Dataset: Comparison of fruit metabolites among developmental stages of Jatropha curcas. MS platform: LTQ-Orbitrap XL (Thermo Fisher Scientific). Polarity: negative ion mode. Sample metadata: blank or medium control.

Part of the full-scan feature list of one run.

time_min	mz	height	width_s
56.50	754.423	5.5e4	40
56.50	1121.763	5.4e4	129
56.50	741.300	5.0e4	75
56.50	1213.738	4.3e4	25
56.53	1272.703	6.6e4	31
56.53	1126.667	5.9e4	49
56.53	1001.866	4.0e4	11
56.53	577.132	3.3e4	20
56.56	577.214	6.9e4	15
56.56	183.175	5.4e4	40
56.56	762.309	4.9e4	13
56.56	338.208	4.8e4	29
56.56	1021.443	4.6e4	24
56.56	859.426	4.3e4	25
56.56	293.179	4.0e4	64
56.56	1331.156	3.7e4	13
56.56	835.353	3.2e4	15
56.56	1071.540	3.0e4	16
56.56	1290.713	2.9e4	20
56.59	948.420	5.0e4	60
56.59	681.539	4.7e4	25
56.59	783.428	4.5e4	44
56.59	648.343	3.7e4	29
56.62	367.261	5.1e4	73
56.62	1273.703	4.0e4	16
56.62	465.269	3.5e4	16
56.62	627.250	3.4e4	25
56.62	569.074	3.3e4	22
56.62	1346.128	3.1e4	25
56.62	810.468	2.8e4	16
56.65	1020.439	6.5e4	35
56.65	593.275	5.3e4	15
56.65	1036.668	3.9e4	51
56.65	817.280	3.5e4	15
56.65	229.180	3.4e4	31
56.65	1411.082	3.4e4	18
56.65	635.284	3.1e4	16
56.68	198.982	6.9e4	29
56.68	469.293	5.3e4	38
56.68	576.930	4.3e4	15
56.68	1038.449	3.9e4	18
56.68	353.200	3.6e4	15
56.68	555.311	3.5e4	36
56.68	1127.668	3.2e4	18
56.71	682.337	6.2e4	211
56.71	867.290	3.6e4	18
56.74	348.113	5.5e4	20
56.74	1201.686	4.1e4	15
56.74	909.634	3.5e4	11
56.77	699.217	4.1e4	13
56.77	891.362	3.9e4	16
56.77	795.528	3.8e4	93
56.80	380.128	6.2e4	100
56.80	220.966	3.1e4	16
56.83	858.423	6.5e4	16
56.83	995.684	4.4e4	7
56.83	1274.706	4.4e4	13
56.83	553.250	3.9e4	38
